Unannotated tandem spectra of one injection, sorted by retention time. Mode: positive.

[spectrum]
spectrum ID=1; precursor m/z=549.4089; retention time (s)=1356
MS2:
[283.167,100];
[342.342,100];
[133.081,84];
[403.228,57];
[353.202,47];
[385.396,47];
[503.293,40];
[406.240,38];
[333.190,35];
[124.991,32]

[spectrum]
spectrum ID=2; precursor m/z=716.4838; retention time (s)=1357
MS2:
[716.487,100];
[714.470,88];
[703.566,18];
[184.073,10];
[280.260,4];
[704.590,4];
[496.327,4];
[666.471,4];
[446.298,4];
[125.010,3]

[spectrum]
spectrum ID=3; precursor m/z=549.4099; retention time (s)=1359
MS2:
[441.249,100];
[353.217,77];
[269.171,68];
[283.163,68];
[411.302,62];
[547.307,60];
[296.179,57];
[485.099,55];
[296.336,49];
[291.206,48]

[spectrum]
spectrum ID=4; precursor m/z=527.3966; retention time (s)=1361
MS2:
[353.208,100];
[327.191,61];
[371.210,58];
[283.168,57];
[384.721,48];
[133.075,45];
[309.187,42];
[341.339,37];
[421.112,37];
[256.281,32]

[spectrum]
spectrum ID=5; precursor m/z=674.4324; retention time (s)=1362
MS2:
[674.434,100];
[124.995,11];
[613.270,3];
[184.087,2];
[104.111,2];
[98.976,2];
[496.349,2];
[616.337,2];
[591.383,2];
[147.000,2]

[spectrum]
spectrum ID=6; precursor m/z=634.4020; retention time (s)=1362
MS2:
[634.399,100];
[124.994,8];
[184.069,7];
[491.343,4];
[623.299,3];
[343.779,2];
[496.324,2];
[121.093,2];
[337.033,2];
[603.385,2]

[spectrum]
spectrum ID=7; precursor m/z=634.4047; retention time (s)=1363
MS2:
[634.398,100];
[124.993,15];
[632.591,6];
[184.083,2];
[460.328,2];
[126.012,2];
[98.975,2];
[255.197,2];
[291.264,2];
[496.396,2]

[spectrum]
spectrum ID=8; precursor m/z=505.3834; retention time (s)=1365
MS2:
[365.267,100];
[133.086,70];
[366.264,46];
[353.225,34];
[263.252,30];
[283.167,27];
[469.373,25];
[134.083,24];
[159.102,24];
[297.293,24]

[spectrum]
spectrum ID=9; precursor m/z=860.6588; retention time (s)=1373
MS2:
[725.551,100];
[726.554,81];
[542.486,63];
[543.480,46];
[666.451,34];
[727.633,34];
[845.614,33];
[844.637,32];
[503.496,30];
[97.059,29]

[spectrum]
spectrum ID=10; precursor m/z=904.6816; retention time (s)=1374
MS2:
[629.523,100];
[630.554,78];
[288.973,41];
[306.971,38];
[889.537,33];
[627.521,33];
[258.119,32];
[291.975,32];
[634.266,31];
[106.076,30]

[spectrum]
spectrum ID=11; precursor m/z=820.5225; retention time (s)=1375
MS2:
[820.519,100];
[283.997,84];
[762.463,33];
[764.428,24];
[763.477,22];
[502.474,18];
[265.291,17];
[788.499,17];
[529.225,16];
[725.565,16]

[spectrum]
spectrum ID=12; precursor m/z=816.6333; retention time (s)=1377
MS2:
[816.631,100];
[800.612,64];
[761.440,40];
[799.607,34];
[801.616,34];
[283.992,32];
[342.337,31];
[341.342,30];
[313.719,20];
[805.536,16]

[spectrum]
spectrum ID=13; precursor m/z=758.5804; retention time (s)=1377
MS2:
[758.570,100];
[184.067,8];
[124.996,6];
[614.539,5];
[703.588,5];
[615.572,4];
[98.975,3];
[725.565,3];
[478.338,3];
[657.376,3]

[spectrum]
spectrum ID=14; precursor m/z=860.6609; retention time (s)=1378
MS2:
[726.547,100];
[725.565,72];
[542.473,69];
[543.489,54];
[799.476,31];
[599.502,29];
[474.443,28];
[111.115,24];
[844.635,24];
[263.245,23]

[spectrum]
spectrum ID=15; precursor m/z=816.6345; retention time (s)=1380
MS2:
[283.995,100];
[800.599,91];
[761.450,86];
[650.376,84];
[803.496,72];
[792.305,58];
[281.996,56];
[450.380,53];
[452.190,53];
[801.853,50]

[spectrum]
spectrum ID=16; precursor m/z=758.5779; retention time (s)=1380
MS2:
[758.569,100];
[184.070,12];
[104.099,10];
[124.993,9];
[703.565,7];
[614.547,6];
[756.557,6];
[548.307,5];
[480.359,4];
[605.528,4]

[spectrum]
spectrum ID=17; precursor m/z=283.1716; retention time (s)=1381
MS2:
[112.002,100];
[116.035,62];
[142.257,36];
[134.511,22]

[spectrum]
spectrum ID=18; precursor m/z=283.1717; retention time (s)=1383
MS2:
[98.996,100];
[104.050,55];
[133.078,46];
[230.916,25];
[86.884,17]

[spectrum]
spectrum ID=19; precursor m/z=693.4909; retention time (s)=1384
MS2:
[674.435,100];
[470.322,89];
[528.376,71];
[435.286,57];
[395.246,53];
[551.363,52];
[482.388,51];
[313.727,50];
[99.073,48];
[407.290,46]

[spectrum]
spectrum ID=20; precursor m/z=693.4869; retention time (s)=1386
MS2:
[395.263,100];
[435.285,89];
[117.090,87];
[493.334,72];
[468.302,65];
[528.364,58];
[586.388,58];
[690.466,57];
[644.452,47];
[447.323,45]

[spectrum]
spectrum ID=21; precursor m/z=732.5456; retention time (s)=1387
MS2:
[732.547,100];
[730.557,17];
[729.598,10];
[633.374,10];
[184.080,9];
[124.990,6];
[644.456,6];
[716.463,5];
[712.558,5];
[338.270,5]

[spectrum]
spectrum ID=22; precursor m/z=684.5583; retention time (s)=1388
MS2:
[684.551,100];
[667.527,77];
[668.534,16];
[341.334,12];
[415.242,12];
[416.253,12];
[579.476,8];
[385.371,7];
[297.322,7];
[115.071,7]

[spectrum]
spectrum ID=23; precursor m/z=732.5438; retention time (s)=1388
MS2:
[732.544,100];
[730.538,26];
[729.581,7];
[104.100,7];
[644.427,5];
[184.081,4];
[594.303,3];
[598.280,3];
[479.365,3];
[125.002,3]

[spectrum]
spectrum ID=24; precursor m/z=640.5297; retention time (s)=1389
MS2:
[640.532,100];
[623.503,79];
[624.506,38];
[371.220,21];
[341.335,20];
[637.422,15];
[342.332,11];
[385.347,11];
[327.196,11];
[372.211,11]

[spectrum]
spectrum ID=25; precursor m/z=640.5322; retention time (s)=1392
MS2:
[623.496,100];
[640.524,95];
[624.497,66];
[371.222,40];
[625.531,29];
[341.346,29];
[579.454,17];
[133.082,17];
[637.405,16];
[386.349,14]

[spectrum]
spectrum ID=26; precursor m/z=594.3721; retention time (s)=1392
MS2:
[594.367,100];
[579.470,43];
[124.996,26];
[327.197,24];
[385.356,14];
[431.361,9];
[450.286,8];
[580.482,6];
[566.435,6];
[98.974,6]

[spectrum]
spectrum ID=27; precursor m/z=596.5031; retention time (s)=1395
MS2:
[579.474,100];
[594.370,83];
[580.475,32];
[327.187,17];
[596.500,16];
[341.335,16];
[491.434,13];
[177.104,11];
[385.365,10];
[415.237,9]

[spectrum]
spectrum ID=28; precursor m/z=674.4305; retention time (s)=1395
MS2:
[674.436,100];
[184.085,11];
[125.006,6];
[545.308,6];
[401.147,5];
[328.920,5];
[421.155,4];
[354.892,4];
[287.091,4];
[369.214,4]

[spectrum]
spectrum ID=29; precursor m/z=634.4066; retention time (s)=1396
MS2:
[634.397,100];
[124.998,16];
[632.591,9];
[308.287,6];
[107.083,4];
[184.067,4];
[98.973,4];
[131.077,4];
[301.059,4];
[341.288,3]

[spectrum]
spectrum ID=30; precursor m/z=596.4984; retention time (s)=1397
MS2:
[594.372,100];
[579.474,75];
[580.499,21];
[596.503,14];
[327.197,12];
[310.299,10];
[124.992,10];
[348.999,10];
[492.444,9];
[413.254,8]

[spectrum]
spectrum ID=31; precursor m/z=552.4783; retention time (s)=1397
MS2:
[413.262,100];
[535.452,53];
[414.266,45];
[550.626,23];
[536.458,18];
[283.182,14];
[341.336,13];
[284.170,11];
[342.337,8];
[537.446,7]

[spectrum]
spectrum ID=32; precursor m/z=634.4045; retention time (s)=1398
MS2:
[634.403,100];
[308.297,11];
[124.995,11];
[632.599,9];
[453.308,8];
[571.433,7];
[393.413,6];
[443.345,5];
[465.347,5];
[104.098,5]

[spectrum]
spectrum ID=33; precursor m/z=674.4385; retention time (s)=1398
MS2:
[674.432,100];
[125.000,9];
[261.130,7];
[375.235,7];
[361.231,7];
[379.875,6];
[672.456,6];
[104.099,6];
[491.125,6];
[277.149,5]

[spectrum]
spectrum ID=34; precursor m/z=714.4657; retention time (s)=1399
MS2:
[714.472,100];
[124.996,13];
[439.326,10];
[365.297,8];
[575.480,8];
[577.523,8];
[313.244,6];
[440.326,6];
[671.430,4];
[638.386,4]

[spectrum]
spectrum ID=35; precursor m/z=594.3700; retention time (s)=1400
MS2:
[594.371,100];
[579.479,92];
[124.995,18];
[327.192,14];
[297.309,11];
[479.200,10];
[385.359,9];
[158.954,9];
[580.483,9];
[560.455,9]

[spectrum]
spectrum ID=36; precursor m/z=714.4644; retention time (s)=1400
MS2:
[714.463,100];
[124.994,13];
[439.331,12];
[577.522,10];
[575.487,7];
[656.363,7];
[277.219,6];
[583.534,6];
[143.000,5];
[603.525,5]

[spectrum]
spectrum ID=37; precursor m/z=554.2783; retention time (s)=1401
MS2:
[413.266,100];
[414.259,30];
[535.441,29];
[105.079,9];
[415.273,7];
[371.242,6];
[536.470,5];
[416.288,5];
[109.093,4];
[385.365,4]

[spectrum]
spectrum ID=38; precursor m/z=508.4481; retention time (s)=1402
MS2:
[365.264,100];
[491.429,38];
[111.109,18];
[366.271,15];
[383.693,11];
[96.081,10];
[95.080,10];
[369.249,10];
[367.257,9];
[506.410,9]

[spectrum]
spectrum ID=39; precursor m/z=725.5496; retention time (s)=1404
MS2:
[725.547,100];
[666.472,14];
[542.500,6];
[667.470,6];
[331.246,4];
[502.488,3];
[337.254,3];
[528.358,3];
[261.151,3];
[323.307,3]

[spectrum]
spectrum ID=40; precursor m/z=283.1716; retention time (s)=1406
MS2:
[178.074,100];
[257.101,73];
[128.027,67];
[265.964,27]

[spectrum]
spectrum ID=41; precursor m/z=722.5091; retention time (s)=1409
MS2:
[395.254,100];
[453.315,91];
[666.486,91];
[435.301,88];
[702.503,85];
[470.336,80];
[407.292,72];
[337.212,65];
[528.348,64];
[586.412,55]

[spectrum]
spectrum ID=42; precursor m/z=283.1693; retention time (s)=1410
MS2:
[100.067,100];
[169.070,73];
[257.800,39];
[257.080,35]

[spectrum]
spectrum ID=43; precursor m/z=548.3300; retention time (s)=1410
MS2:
[548.335,100];
[125.000,51];
[184.077,20];
[105.059,15];
[265.174,10];
[94.072,10];
[438.895,10];
[309.804,9];
[393.291,9];
[367.131,9]

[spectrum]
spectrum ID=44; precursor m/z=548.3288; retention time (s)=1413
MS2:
[548.331,100];
[125.003,16];
[365.260,9];
[389.955,8];
[278.097,8];
[507.176,8];
[307.271,7];
[305.133,7];
[545.324,7];
[383.330,7]

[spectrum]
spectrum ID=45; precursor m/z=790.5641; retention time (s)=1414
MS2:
[790.562,100];
[605.546,29];
[606.558,21];
[731.490,13];
[146.985,9];
[653.562,8];
[732.531,7];
[607.534,7];
[652.543,5];
[491.346,5]

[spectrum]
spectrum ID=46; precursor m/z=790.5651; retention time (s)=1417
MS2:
[790.575,100];
[606.547,28];
[605.545,19];
[607.553,17];
[653.567,10];
[731.481,9];
[548.326,9];
[732.489,9];
[731.621,8];
[663.433,8]

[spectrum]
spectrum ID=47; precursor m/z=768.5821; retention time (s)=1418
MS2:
[768.583,100];
[627.526,5];
[626.517,4];
[184.071,3];
[124.998,3];
[625.520,2];
[629.533,1];
[766.530,1];
[644.446,1];
[482.362,1]

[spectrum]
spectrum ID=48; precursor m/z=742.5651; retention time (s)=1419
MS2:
[742.563,100];
[603.522,21];
[740.491,19];
[184.067,10];
[604.539,9];
[739.484,7];
[125.000,6];
[559.433,5];
[739.318,5];
[367.264,4]

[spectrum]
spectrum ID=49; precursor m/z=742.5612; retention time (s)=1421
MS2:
[742.563,100];
[603.523,16];
[740.493,14];
[184.073,8];
[739.482,7];
[627.536,7];
[604.515,7];
[467.362,4];
[262.260,4];
[600.501,4]

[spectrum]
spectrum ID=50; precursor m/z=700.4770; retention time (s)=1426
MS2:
[700.481,100];
[698.438,28];
[685.535,14];
[124.995,13];
[503.304,11];
[96.081,10];
[184.069,10];
[520.471,9];
[445.118,8];
[619.502,7]

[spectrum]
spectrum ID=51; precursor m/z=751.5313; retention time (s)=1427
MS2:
[470.315,100];
[395.275,82];
[586.401,74];
[613.530,71];
[749.535,61];
[511.338,53];
[584.395,53];
[726.559,52];
[284.287,50];
[644.447,50]

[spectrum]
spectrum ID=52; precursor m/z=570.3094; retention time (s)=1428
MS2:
[570.303,100];
[511.230,66];
[371.221,48];
[541.496,18];
[512.236,13];
[372.236,12];
[465.246,10];
[176.209,9];
[333.039,8];
[133.091,8]

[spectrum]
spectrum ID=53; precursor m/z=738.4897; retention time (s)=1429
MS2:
[738.497,100];
[695.441,9];
[273.182,7];
[736.475,7];
[570.325,7];
[124.999,7];
[117.082,6];
[650.441,6];
[319.204,6];
[263.241,6]

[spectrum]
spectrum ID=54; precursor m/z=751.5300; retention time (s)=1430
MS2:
[284.705,100];
[751.532,55];
[586.403,40];
[702.501,33];
[396.261,32];
[644.468,31];
[377.251,27];
[291.215,26];
[285.197,21];
[493.338,21]

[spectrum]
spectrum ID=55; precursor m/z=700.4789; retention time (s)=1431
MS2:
[700.474,100];
[698.452,23];
[184.079,18];
[439.342,14];
[124.999,14];
[104.099,11];
[503.298,10];
[685.537,9];
[445.103,8];
[385.292,8]

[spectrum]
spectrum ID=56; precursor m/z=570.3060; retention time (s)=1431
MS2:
[570.312,100];
[511.236,48];
[371.215,38];
[387.250,27];
[512.231,12];
[103.033,11];
[279.142,11];
[101.090,11];
[372.232,10];
[342.890,9]

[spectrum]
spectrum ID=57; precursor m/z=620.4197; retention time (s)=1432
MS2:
[620.420,100];
[184.081,14];
[86.090,11];
[391.050,9];
[410.247,9];
[124.992,8];
[559.240,8];
[605.479,7];
[407.199,7];
[457.261,7]

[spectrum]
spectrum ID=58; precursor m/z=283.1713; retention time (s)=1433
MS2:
[257.070,100]

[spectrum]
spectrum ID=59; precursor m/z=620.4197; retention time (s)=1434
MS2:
[620.422,100];
[124.991,10];
[86.093,5];
[87.089,5];
[618.541,5];
[387.121,5];
[573.041,5];
[444.140,5];
[549.329,5];
[298.888,5]

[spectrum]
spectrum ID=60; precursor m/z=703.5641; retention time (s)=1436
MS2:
[703.562,100];
[570.306,32];
[701.496,22];
[124.990,21];
[503.301,15];
[423.309,11];
[184.070,11];
[700.494,11];
[687.426,8];
[504.294,7]

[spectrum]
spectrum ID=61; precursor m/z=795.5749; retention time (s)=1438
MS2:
[795.585,100];
[341.300,38];
[511.369,32];
[273.187,30];
[407.304,28];
[781.532,27];
[159.156,25];
[614.439,23];
[349.260,23];
[291.186,22]

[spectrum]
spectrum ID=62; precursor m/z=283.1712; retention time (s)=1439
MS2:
[133.084,100];
[100.124,77];
[118.060,71];
[129.083,40];
[194.076,38];
[132.008,28]

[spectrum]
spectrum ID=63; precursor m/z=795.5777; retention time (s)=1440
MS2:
[795.577,100];
[655.554,57];
[656.579,36];
[787.535,30];
[300.722,29];
[496.854,28];
[184.068,27];
[313.720,23];
[656.749,23];
[292.258,23]

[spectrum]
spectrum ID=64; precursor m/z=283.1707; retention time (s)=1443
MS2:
[91.047,100];
[91.999,45];
[143.056,41];
[257.470,27]

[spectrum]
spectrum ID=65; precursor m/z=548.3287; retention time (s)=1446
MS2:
[548.328,100];
[124.998,21];
[104.097,14];
[291.221,12];
[98.985,8];
[545.368,7];
[184.096,6];
[299.346,6];
[286.100,6];
[298.348,5]

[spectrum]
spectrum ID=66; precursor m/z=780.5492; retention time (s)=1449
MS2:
[780.542,100];
[124.996,13];
[104.099,7];
[395.246,6];
[313.722,5];
[115.078,5];
[396.251,5];
[337.214,5];
[291.218,4];
[528.364,4]

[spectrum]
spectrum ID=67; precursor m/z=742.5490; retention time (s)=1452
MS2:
[601.513,100];
[742.552,76];
[602.517,48];
[740.547,13];
[629.534,8];
[603.540,7];
[739.468,7];
[119.083,6];
[184.081,6];
[125.000,6]

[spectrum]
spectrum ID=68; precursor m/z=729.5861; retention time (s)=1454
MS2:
[729.589,100];
[184.079,11];
[483.342,9];
[459.302,7];
[726.539,7];
[124.991,6];
[727.543,6];
[365.289,5];
[711.574,5];
[711.785,5]

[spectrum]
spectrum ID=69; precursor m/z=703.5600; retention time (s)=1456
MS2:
[703.562,100];
[701.476,42];
[570.319,17];
[124.996,16];
[503.302,11];
[519.410,10];
[700.484,8];
[184.065,8];
[126.994,7];
[373.124,6]

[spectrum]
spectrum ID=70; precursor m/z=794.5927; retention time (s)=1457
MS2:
[794.594,100];
[655.567,15];
[395.240,8];
[109.096,7];
[519.389,7];
[656.537,7];
[124.999,6];
[341.292,6];
[104.108,6];
[402.793,6]

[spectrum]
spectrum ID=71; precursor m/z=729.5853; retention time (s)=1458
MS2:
[729.583,100];
[184.065,8];
[727.536,7];
[124.994,7];
[98.979,6];
[711.593,5];
[503.308,5];
[726.548,4];
[133.081,4];
[366.294,3]

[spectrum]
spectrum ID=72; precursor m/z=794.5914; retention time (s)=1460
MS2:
[794.597,100];
[493.334,8];
[656.576,7];
[536.468,5];
[293.709,5];
[425.430,5];
[707.500,5];
[184.074,5];
[655.564,5];
[104.098,4]

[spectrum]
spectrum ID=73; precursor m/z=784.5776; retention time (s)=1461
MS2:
[784.573,100];
[507.396,9];
[104.105,8];
[102.095,7];
[603.538,6];
[311.163,6];
[304.108,6];
[86.086,5];
[184.068,5];
[779.513,5]

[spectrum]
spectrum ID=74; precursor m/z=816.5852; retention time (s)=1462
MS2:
[758.526,100];
[700.493,97];
[510.339,95];
[184.084,93];
[423.327,93];
[750.481,90];
[117.088,88];
[583.917,83];
[584.428,81];
[407.283,79]

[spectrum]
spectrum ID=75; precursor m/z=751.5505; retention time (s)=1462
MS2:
[751.561,100];
[692.495,18];
[609.500,12];
[447.314,11];
[410.263,9];
[568.513,8];
[749.528,8];
[610.508,8];
[285.703,7];
[619.409,6]

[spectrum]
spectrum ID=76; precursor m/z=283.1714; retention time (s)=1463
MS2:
[241.051,100];
[281.082,29]

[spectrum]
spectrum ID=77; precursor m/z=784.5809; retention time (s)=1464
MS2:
[784.583,100];
[686.633,6];
[264.269,5];
[522.444,5];
[767.641,5];
[321.942,4];
[729.555,4];
[604.606,4];
[309.274,4];
[780.556,3]

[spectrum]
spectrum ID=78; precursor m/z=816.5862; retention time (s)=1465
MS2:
[816.577,100];
[395.247,45];
[505.865,40];
[644.431,40];
[761.524,37];
[331.252,36];
[757.518,34];
[271.705,33];
[351.725,32];
[707.445,31]

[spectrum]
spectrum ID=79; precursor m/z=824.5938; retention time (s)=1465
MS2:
[117.085,100];
[291.219,76];
[342.729,72];
[292.202,71];
[299.711,68];
[531.884,62];
[367.265,60];
[323.192,59];
[425.286,58];
[383.745,57]

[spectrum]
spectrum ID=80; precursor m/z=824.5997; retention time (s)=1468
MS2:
[99.077,100];
[528.364,87];
[338.993,58];
[352.259,55];
[523.417,46];
[466.364,44];
[87.035,43];
[401.292,41];
[574.295,40];
[529.119,39]

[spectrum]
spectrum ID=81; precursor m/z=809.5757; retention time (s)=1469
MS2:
[809.566,100];
[627.538,61];
[644.465,25];
[528.370,23];
[586.431,21];
[591.358,21];
[470.338,20];
[646.447,17];
[533.397,16];
[702.496,16]

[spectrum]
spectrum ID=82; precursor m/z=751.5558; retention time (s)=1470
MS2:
[751.563,100];
[361.271,26];
[692.489,19];
[568.491,11];
[609.518,10];
[390.278,8];
[387.300,8];
[693.493,7];
[610.513,7];
[749.490,6]

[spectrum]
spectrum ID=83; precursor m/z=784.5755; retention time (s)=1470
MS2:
[784.586,100];
[124.996,16];
[604.609,15];
[472.111,8];
[407.286,8];
[421.268,8];
[104.104,7];
[101.097,7];
[364.008,6];
[474.186,6]

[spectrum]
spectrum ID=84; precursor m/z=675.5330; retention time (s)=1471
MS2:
[675.532,100];
[104.098,49];
[673.464,40];
[661.416,36];
[659.432,34];
[535.432,31];
[124.996,20];
[536.395,20];
[310.293,19];
[185.071,18]

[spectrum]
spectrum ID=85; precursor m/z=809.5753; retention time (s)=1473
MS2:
[809.569,100];
[627.543,47];
[285.192,42];
[493.339,41];
[512.343,41];
[343.245,32];
[117.082,29];
[291.215,29];
[586.403,27];
[584.408,27]

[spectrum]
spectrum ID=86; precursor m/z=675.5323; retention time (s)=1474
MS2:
[675.535,100];
[659.465,10];
[673.431,10];
[459.270,9];
[535.417,8];
[546.302,8];
[555.247,7];
[658.450,7];
[124.996,7];
[655.474,7]

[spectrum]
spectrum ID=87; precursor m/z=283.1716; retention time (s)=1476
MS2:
[131.076,100];
[193.111,88];
[247.066,88];
[105.045,47];
[283.172,22];
[109.062,14]

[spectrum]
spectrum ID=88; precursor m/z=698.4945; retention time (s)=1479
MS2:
[653.435,100];
[119.082,92];
[698.496,75];
[654.434,65];
[519.364,18];
[385.287,15];
[111.035,14];
[120.085,13];
[129.050,8];
[107.077,7]

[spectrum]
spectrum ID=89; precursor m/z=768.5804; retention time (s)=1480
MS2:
[768.577,100];
[766.525,17];
[124.999,7];
[626.517,6];
[98.982,6];
[624.486,4];
[184.102,3];
[703.262,3];
[759.550,3];
[764.392,2]

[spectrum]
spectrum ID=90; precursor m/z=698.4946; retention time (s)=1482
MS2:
[653.433,100];
[119.079,75];
[698.493,64];
[654.438,50];
[655.443,18];
[519.355,17];
[638.444,13];
[533.348,10];
[656.444,10];
[120.084,8]

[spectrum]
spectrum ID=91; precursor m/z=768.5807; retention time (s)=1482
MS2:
[768.582,100];
[766.535,17];
[758.560,8];
[184.075,7];
[625.509,6];
[626.510,5];
[124.993,4];
[723.500,4];
[268.047,4];
[759.547,3]

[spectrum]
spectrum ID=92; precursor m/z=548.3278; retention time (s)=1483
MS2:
[548.329,100];
[298.362,32];
[286.105,28];
[125.001,25];
[371.218,16];
[509.237,13];
[196.172,12];
[475.339,12];
[104.098,10];
[291.220,9]

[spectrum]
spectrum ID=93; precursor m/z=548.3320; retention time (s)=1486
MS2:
[548.335,100];
[104.096,38];
[125.000,31];
[298.348,21];
[134.852,20];
[415.290,19];
[519.128,19];
[404.236,19];
[95.077,18];
[101.069,14]

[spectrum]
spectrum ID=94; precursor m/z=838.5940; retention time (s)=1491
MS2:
[644.459,100];
[528.362,90];
[586.411,79];
[838.589,75];
[493.318,70];
[342.735,69];
[591.349,69];
[396.273,58];
[99.072,55];
[529.348,55]

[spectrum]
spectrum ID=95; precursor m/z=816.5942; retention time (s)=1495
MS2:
[759.559,100];
[816.591,57];
[758.557,39];
[470.316,33];
[620.422,25];
[287.183,22];
[337.215,22];
[490.364,19];
[298.716,18];
[371.690,18]

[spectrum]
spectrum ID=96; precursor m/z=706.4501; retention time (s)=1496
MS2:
[689.457,100];
[690.460,39];
[691.453,18];
[663.457,9];
[704.590,8];
[672.417,6];
[650.432,6];
[703.562,6];
[704.472,5];
[651.435,4]

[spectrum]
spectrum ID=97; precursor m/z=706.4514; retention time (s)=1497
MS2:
[689.456,100];
[690.461,55];
[691.456,24];
[124.998,9];
[688.460,8];
[704.503,7];
[703.566,7];
[650.448,5];
[663.459,5];
[649.383,4]

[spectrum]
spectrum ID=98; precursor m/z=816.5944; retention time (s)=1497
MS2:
[759.556,100];
[758.547,34];
[760.597,24];
[702.462,20];
[98.976,18];
[707.431,18];
[758.731,15];
[123.101,14];
[435.279,14];
[783.827,14]

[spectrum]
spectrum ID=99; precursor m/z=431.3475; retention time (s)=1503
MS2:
[431.342,100];
[429.327,20];
[167.097,18];
[133.081,18];
[375.275,17];
[315.282,15];
[137.138,15];
[415.306,14];
[351.184,14];
[305.205,11]

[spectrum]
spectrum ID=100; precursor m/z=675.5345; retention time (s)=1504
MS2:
[675.529,100];
[184.070,24];
[673.461,22];
[614.358,19];
[291.226,19];
[308.310,18];
[281.192,17];
[545.298,15];
[659.420,15];
[490.328,15]

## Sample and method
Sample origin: Homo sapiens
MS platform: micrOTOF-Q II
Sample: clinical group: COVID-19 (SARS-CoV-2), hospitalized; material: blood; method: reverse phase C18, ESI positive, micrOTOF-Q II; extract: acetonitrile-methanol (1:1)
Dataset: Randomized clinical trial for the treatment of moderate to severe cases of the disease caused by the new coronavirus-2019 with chloroquine and placebo versus chloroquine and colchicine
Tags: SARS-CoV-2, Covid-19, chloroquine, colchicine, CoronaMassKB
